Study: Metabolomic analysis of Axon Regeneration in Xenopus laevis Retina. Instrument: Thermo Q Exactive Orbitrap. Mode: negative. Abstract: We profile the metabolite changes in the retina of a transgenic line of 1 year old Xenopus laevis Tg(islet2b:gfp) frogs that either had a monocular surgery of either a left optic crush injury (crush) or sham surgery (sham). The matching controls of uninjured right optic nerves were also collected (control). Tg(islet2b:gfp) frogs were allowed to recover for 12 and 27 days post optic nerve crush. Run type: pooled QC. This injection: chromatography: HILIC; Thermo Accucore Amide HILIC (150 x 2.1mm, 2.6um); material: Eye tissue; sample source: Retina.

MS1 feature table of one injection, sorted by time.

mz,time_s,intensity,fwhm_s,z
198.8078,836,2.3e4,7,-
119.0338,836,2.2e4,7,-
158.8458,836,2.2e4,4,-
155.8732,836,2.0e4,7,-
136.8609,836,1.9e4,4,-
127.0001,836,1.9e4,7,-
258.0464,836,1.8e4,8,-
421.2267,836,1.8e4,7,-
209.8332,836,1.7e4,7,-
161.8414,836,1.7e4,4,-
223.8491,836,1.7e4,4,-
437.6872,836,1.5e4,7,-
129.9747,836,1.5e4,3,-
159.8442,836,1.4e4,4,-
128.9585,836,1.3e4,7,-
166.8323,836,1.0e4,5,-
125.8991,836,9.3e3,5,-
381.1601,836,8.9e3,7,-
157.8714,836,8.8e3,4,-
186.1030,836,8.5e3,8,-
138.8591,836,8.2e3,5,-
148.0064,836,8.2e3,5,-
197.8025,836,7.9e3,13,-
471.7094,836,7.7e3,9,-
262.9761,836,7.3e3,7,-
140.9117,836,7.0e3,5,-
135.9699,836,6.7e3,7,-
170.8700,836,6.5e3,8,-
177.8440,836,6.1e3,8,-
170.9434,836,6.1e3,8,-
325.1842,836,5.7e3,8,-
121.9429,836,4.5e3,8,-
236.0867,836,4.5e3,8,-
180.8989,836,4.4e3,7,-
184.8858,836,4.0e3,7,-
248.9603,837,1.2e4,8,-
330.9635,837,3.7e3,9,-
105.0181,838,6.3e4,5,-
102.9556,838,1.6e4,5,-
92.9267,838,1.5e4,4,-
172.8670,838,4.0e3,7,-
193.8149,840,4.5e4,5,-
469.7124,840,9.8e3,8,-
164.8352,845,7.7e4,4,-
136.8620,845,7.4e4,4,-
207.8362,845,6.3e4,4,-
205.8391,845,6.2e4,4,-
221.8519,845,5.8e4,4,-
82.9706,845,5.5e4,4,-
219.8548,845,5.4e4,4,-
441.6810,845,5.2e4,4,-
439.6841,845,5.0e4,4,-
180.9723,845,4.7e4,4,-
84.9498,845,4.2e4,4,-
119.0338,845,3.9e4,4,-
129.9746,845,3.3e4,4,-
259.8161,845,3.1e4,4,-
127.0001,845,3.1e4,4,-
443.6781,845,2.9e4,4,-
92.0057,845,2.8e4,4,-
155.8731,845,2.8e4,4,-
136.8608,845,2.8e4,4,-
128.9584,845,2.7e4,4,-
421.2267,845,2.6e4,4,1
123.9009,845,2.5e4,4,-
102.9555,845,2.4e4,4,-
146.9649,845,2.4e4,4,-
196.8107,845,2.3e4,4,-
92.9267,845,2.1e4,4,-
437.6870,845,2.1e4,4,-
161.8413,845,2.0e4,4,-
223.8490,845,1.9e4,4,-
159.8442,845,1.8e4,4,-
119.9458,845,1.8e4,4,-
209.8332,845,1.8e4,4,-
158.8458,845,1.6e4,4,-
170.9433,845,1.5e4,4,-
469.7123,845,1.5e4,4,-
94.9238,845,1.4e4,4,-
194.9880,845,1.3e4,4,-
138.8590,845,1.3e4,4,-
164.8384,845,1.2e4,3,-
325.1843,845,1.2e4,4,-
413.6497,845,1.2e4,5,-
125.8991,845,1.2e4,4,-
93.0066,845,1.1e4,4,-
467.7153,845,1.1e4,4,-
163.8384,845,1.0e4,4,-
445.6751,845,9.7e3,4,-
140.9117,845,9.6e3,14,-
157.8715,845,9.4e3,4,-
316.9478,845,9.2e3,4,-
135.9699,845,8.9e3,4,-
298.9430,845,8.2e3,5,-
238.9314,845,8.1e3,4,-
94.9892,845,8.0e3,4,-
167.9308,845,7.9e3,4,-
311.1687,845,7.7e3,5,-
416.6082,845,7.6e3,9,-
253.8266,845,7.6e3,9,-
125.8980,845,6.9e3,14,-
330.9635,845,6.9e3,4,-
116.0027,845,6.5e3,4,-
418.6051,845,6.5e3,4,-
339.1999,845,6.4e3,5,-
219.0963,845,6.4e3,6,-
150.8858,845,6.0e3,8,-
258.8189,845,6.0e3,8,-
256.8218,845,5.9e3,16,-
196.9463,845,5.8e3,14,-
152.8827,845,5.6e3,14,-
264.9344,845,5.6e3,7,-
182.0218,845,5.0e3,8,-
409.6560,845,4.8e3,10,-
108.9007,845,4.8e3,10,-
223.7982,845,4.7e3,14,-
142.8956,845,4.7e3,6,-
172.9404,845,4.6e3,4,-
166.8341,845,4.6e3,6,-
306.9192,845,4.5e3,18,-
203.8438,845,4.4e3,12,-
150.9405,845,4.1e3,9,-
417.6439,845,4.0e3,6,-
174.9552,845,3.9e3,22,-
96.9863,845,3.8e3,5,-
178.8146,845,3.6e3,12,-
134.8935,848,2.6e4,6,-
255.8219,849,8.0e4,4,-
136.8620,849,5.2e4,5,-
219.8548,849,4.4e4,3,-
221.8520,849,4.0e4,4,-
259.8162,849,2.5e4,4,-
123.9009,849,2.4e4,5,-
161.8413,849,1.8e4,5,-
158.9901,849,1.8e4,22,-
158.8457,849,1.7e4,4,-
159.8442,849,1.5e4,5,-
125.8991,849,1.0e4,5,-
467.7154,849,8.9e3,5,-
177.8440,849,6.9e3,5,-
125.8980,849,6.6e3,5,-
253.8267,849,5.5e3,13,-
218.8167,849,5.4e3,9,-
180.8988,849,4.9e3,3,-
223.7982,849,4.3e3,3,-
257.8191,850,7.5e4,4,-
164.8352,850,7.1e4,4,-
205.8391,850,4.6e4,6,-
207.8362,850,4.3e4,8,1
180.9723,850,3.7e4,3,-
439.6840,850,3.6e4,6,-
441.6811,850,3.0e4,6,-
127.0001,850,2.2e4,4,-
119.0338,850,2.1e4,4,-
129.9747,850,2.1e4,3,-
248.9603,850,1.8e4,4,-
128.9585,850,1.8e4,5,-
443.6782,850,1.7e4,4,-
437.6872,850,1.5e4,6,-
223.8490,850,1.3e4,4,-
469.7124,850,9.0e3,7,-
262.9761,850,8.9e3,4,-
170.9434,850,8.3e3,4,-
163.8384,850,7.8e3,5,-
138.8591,850,7.4e3,5,-
170.8700,850,6.5e3,7,-
166.8323,850,5.9e3,7,-
187.8603,850,5.5e3,4,-
330.9636,850,5.4e3,8,-
190.9278,850,3.9e3,19,-
420.6022,850,3.8e3,18,-
411.6528,851,9.6e3,7,-
162.8415,851,7.0e3,7,-
418.6052,851,5.7e3,5,-
160.8416,852,5.8e4,4,-
127.0002,854,2.7e4,4,-
421.2267,854,2.4e4,4,1
325.1844,854,1.0e4,4,-
223.7983,854,5.3e3,5,-
179.9020,854,4.7e3,12,-
136.8905,855,1.3e4,15,-
255.8220,858,6.7e4,4,-
257.8191,858,6.5e4,4,-
164.8352,858,5.8e4,4,-
134.8645,858,5.5e4,4,-
219.8548,858,4.3e4,4,-
221.8519,858,4.1e4,4,-
84.9498,858,4.1e4,6,-
259.8161,858,2.6e4,4,-
123.9009,858,2.3e4,4,-
102.9556,858,2.3e4,3,-
119.0338,858,2.1e4,4,-
127.0001,858,2.0e4,4,-
92.9267,858,2.0e4,4,-
128.9584,858,1.9e4,4,-
223.8490,858,1.4e4,4,-
161.8413,858,1.4e4,4,-
158.8457,858,1.3e4,4,-
94.9238,858,1.3e4,4,-
94.9892,858,1.0e4,4,-
163.8384,858,7.1e3,4,-
125.8980,858,7.1e3,4,-
157.8715,858,6.2e3,4,-
222.0799,858,4.8e3,4,-
193.8149,862,5.8e4,4,-
92.0057,862,2.3e4,5,-
158.9901,862,2.1e4,12,-
92.9267,862,1.4e4,10,-
164.8377,862,6.1e3,7,-
136.8620,863,4.1e4,5,-
218.0930,863,3.5e4,5,-
196.8107,863,2.4e4,7,-
136.8608,863,1.7e4,4,-
138.8590,863,7.1e3,8,-
140.9117,863,7.0e3,7,-
179.8411,863,4.7e3,3,-
144.9224,866,2.3e4,7,-
123.9009,866,1.9e4,7,-
162.8414,866,9.2e3,7,-
197.8024,866,8.4e3,8,-
166.8322,866,4.2e3,14,-
136.8906,868,2.6e4,7,-
94.9238,868,1.1e4,5,-
107.9926,868,1.0e4,12,-
135.8936,868,1.0e4,16,-
93.0066,868,9.6e3,4,-
104.9526,868,5.8e3,10,-
132.8990,868,4.7e3,16,-
179.9019,868,4.3e3,13,-
136.8620,871,6.3e4,6,-
164.8351,871,4.2e4,5,-
180.9722,871,4.0e4,6,-
259.8161,871,3.5e4,6,-
127.0001,871,2.8e4,6,-
129.9746,871,2.7e4,6,-
119.0338,871,2.7e4,6,-
161.8412,871,2.5e4,6,-
248.9602,871,2.5e4,6,-
159.8441,871,2.4e4,6,-
119.9458,871,2.3e4,6,-
136.8608,871,2.2e4,6,-
162.8414,871,1.8e4,5,-
164.8383,871,1.6e4,5,-
125.8991,871,1.5e4,6,-
325.1842,871,1.1e4,9,1
158.8457,871,1.1e4,4,-
135.9699,871,1.0e4,17,-
163.8383,871,9.9e3,6,-
142.9087,871,8.3e3,6,-
330.9636,871,7.8e3,15,-
157.8715,871,7.7e3,13,-
121.9428,871,7.1e3,6,-
173.0841,871,6.8e3,10,-
223.7982,871,6.4e3,16,-
197.9625,871,6.0e3,14,-
150.8856,871,5.8e3,8,-
118.9295,871,5.7e3,6,-
473.7063,871,5.5e3,10,-
163.8964,871,5.5e3,6,-
157.8618,871,5.4e3,5,-
280.0700,871,5.0e3,6,-
261.8132,871,4.6e3,6,-
189.9308,871,4.5e3,10,-
278.0729,871,4.2e3,7,-
435.6916,871,4.1e3,7,-
105.9591,871,4.1e3,16,-
145.9487,871,3.6e3,6,-
196.8107,872,3.2e4,6,-
221.8519,873,4.5e4,6,-
170.9433,873,9.0e3,6,-
417.6439,873,8.2e3,9,-
173.0842,873,6.2e3,3,-
169.8730,873,5.5e3,15,-
420.6023,873,4.8e3,17,-
108.9007,873,4.3e3,9,-
196.9463,873,4.2e3,7,-
197.0377,873,4.0e3,9,-
82.9528,874,8.3e4,7,-
132.8668,874,6.0e4,6,-
144.9224,874,3.5e4,7,-
164.8357,874,1.6e4,6,-
225.7953,876,3.7e3,10,-
257.8191,877,8.5e4,5,-
134.8647,877,6.8e4,9,-
439.6841,877,5.6e4,4,-
196.8107,877,3.9e4,5,-
129.9747,877,2.8e4,5,-
164.8351,877,2.8e4,4,-
259.8162,877,2.6e4,7,-
127.0001,877,2.5e4,5,-
146.9649,877,2.4e4,5,-
155.8731,877,2.3e4,5,-
248.9603,877,2.1e4,5,-
200.8048,877,2.1e4,10,-
119.9458,877,1.9e4,5,-
469.7123,877,1.5e4,4,-
164.8384,877,1.5e4,4,-
125.8991,877,1.4e4,5,-
471.7093,877,1.2e4,7,-
467.7152,877,1.2e4,17,-
125.8979,877,9.8e3,5,-
163.8383,877,9.1e3,6,-
316.9478,877,8.3e3,4,-
142.9087,877,7.8e3,5,-
138.8590,877,7.7e3,4,-
238.9314,877,7.4e3,7,-
189.9203,877,7.2e3,14,-
158.8457,877,6.1e3,6,-
157.8700,877,6.0e3,6,-
150.8857,877,5.8e3,15,-
166.8356,877,5.4e3,18,-
152.8827,877,5.3e3,6,-
108.9007,877,5.3e3,6,-
197.8005,877,5.0e3,6,-
166.8322,877,4.4e3,4,-
156.9955,877,4.3e3,7,-
172.0831,877,4.2e3,5,-
306.9190,877,4.1e3,16,-
398.9509,877,4.1e3,5,-
116.9713,877,3.7e3,19,-
172.0910,877,3.7e3,13,-
173.0905,878,6.8e4,18,-
221.8519,878,4.5e4,5,-
144.9224,878,4.2e4,4,-
198.8077,878,4.2e4,16,-
92.0057,878,3.4e4,4,-
119.0338,878,2.3e4,4,-
102.9555,878,2.2e4,3,-
128.9584,878,1.8e4,6,-
107.9926,878,1.6e4,4,-
162.8415,878,1.5e4,5,-
194.9879,878,1.3e4,21,-
94.9238,878,1.2e4,4,-
93.0066,878,1.2e4,5,-
179.8915,878,1.2e4,5,-
94.9892,878,1.0e4,4,-
105.9592,878,8.8e3,13,-
68.9944,878,7.9e3,19,-
422.2300,878,7.3e3,17,-
167.9308,878,6.8e3,17,-
188.8968,878,6.6e3,4,-
182.0218,878,6.3e3,5,-
121.9428,878,5.6e3,4,-
96.9863,878,5.0e3,19,-
137.0081,878,4.5e3,20,-
197.9626,878,4.3e3,18,-
280.0700,878,4.0e3,6,-
171.8311,878,3.9e3,4,-
102.9555,883,1.9e4,4,-
105.0181,884,7.8e4,6,-
193.8149,884,5.7e4,8,-
164.8359,884,1.7e4,4,-
94.9238,884,1.4e4,6,-
439.6841,885,5.5e4,10,1
413.6498,885,3.3e4,6,-
443.6781,885,3.0e4,9,-
411.6527,885,2.8e4,6,-
415.6468,885,2.3e4,6,-
197.8023,885,1.4e4,14,-
417.6438,885,1.0e4,6,-
418.6052,885,9.2e3,6,-
409.6558,885,9.2e3,17,-
416.6082,885,7.3e3,6,-
434.5792,885,6.9e3,6,-
420.6023,885,6.1e3,6,-
436.5762,885,5.0e3,6,-
432.5819,885,4.7e3,7,-
96.9588,885,4.4e3,12,-
414.6113,885,3.9e3,10,-
437.6873,886,2.2e4,9,-
129.9746,886,1.5e4,7,-
445.6752,886,1.1e4,7,-
134.8649,887,5.8e4,9,-
219.8548,887,5.6e4,9,-
205.8391,887,5.5e4,10,-
221.8519,887,4.9e4,7,-
207.8362,887,4.7e4,9,-
198.8077,887,4.4e4,10,-
196.8107,887,3.6e4,9,-
123.9009,887,3.6e4,10,-
164.8352,887,2.3e4,9,-
209.8332,887,1.6e4,9,-
223.8490,887,1.6e4,8,-
125.8991,887,1.5e4,8,-
162.8414,887,1.5e4,8,-
189.9204,887,1.4e4,10,-
164.8385,887,1.4e4,7,-
160.9173,887,6.8e3,10,-
179.8412,887,6.1e3,7,-
144.9224,888,8.3e4,8,-
136.8906,888,4.5e4,7,-
162.9814,888,2.8e4,23,1
153.8676,888,2.6e4,7,-
155.8646,888,1.7e4,6,-
135.8936,888,1.6e4,4,-
135.9699,888,1.2e4,14,-
195.8054,888,1.1e4,12,-
116.0027,888,9.0e3,10,-
177.8440,888,8.4e3,8,-
182.0218,888,7.5e3,6,-
